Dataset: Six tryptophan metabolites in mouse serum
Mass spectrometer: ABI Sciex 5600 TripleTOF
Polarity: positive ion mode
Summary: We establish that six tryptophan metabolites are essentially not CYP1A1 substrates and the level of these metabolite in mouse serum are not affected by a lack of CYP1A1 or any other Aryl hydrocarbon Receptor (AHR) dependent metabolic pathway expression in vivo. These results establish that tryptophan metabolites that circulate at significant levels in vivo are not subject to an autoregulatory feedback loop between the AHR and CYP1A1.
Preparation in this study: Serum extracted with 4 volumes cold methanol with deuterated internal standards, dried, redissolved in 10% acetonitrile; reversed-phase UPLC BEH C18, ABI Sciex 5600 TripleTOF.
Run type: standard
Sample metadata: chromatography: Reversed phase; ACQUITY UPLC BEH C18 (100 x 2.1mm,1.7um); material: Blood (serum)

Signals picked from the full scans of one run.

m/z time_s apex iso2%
307.8648 466 1.0e2 -
209.0784 466 7.6e1 -
234.0974 466 7.3e1 -
309.1277 466 6.8e1 -
211.1319 466 5.8e1 -
183.0710 466 5.3e1 -
80.0490 466 4.3e1 -
179.1062 469 1.6e2 -
207.0977 469 8.5e1 -
215.1253 469 5.4e1 -
160.9614 474 5.6e1 -
256.0788 477 1.3e2 -
285.1319 477 1.3e2 -
414.2681 477 1.1e2 -
310.1143 477 9.8e1 -
339.1432 477 9.8e1 -
369.1917 477 7.1e1 -
290.8583 477 5.9e1 -
91.0537 477 4.7e1 -
139.9860 477 4.3e1 -
84.9592 479 1.6e2 -
129.0524 479 1.4e2 -
223.0941 479 1.2e2 -
332.0971 479 1.2e2 -
158.0962 479 1.0e2 -
151.1110 479 1.0e2 -
171.1005 479 9.6e1 -
185.9248 479 8.8e1 -
125.0944 479 8.2e1 -
209.9408 479 8.1e1 -
204.0991 479 6.6e1 -
239.1243 479 6.4e1 -
201.0746 479 5.9e1 -
141.0901 479 5.4e1 -
187.9576 479 5.0e1 -
102.0915 479 4.6e1 -
159.1152 479 4.6e1 -
186.2208 482 7.9e2 -
161.0952 482 1.3e2 -
267.1221 482 4.0e1 -
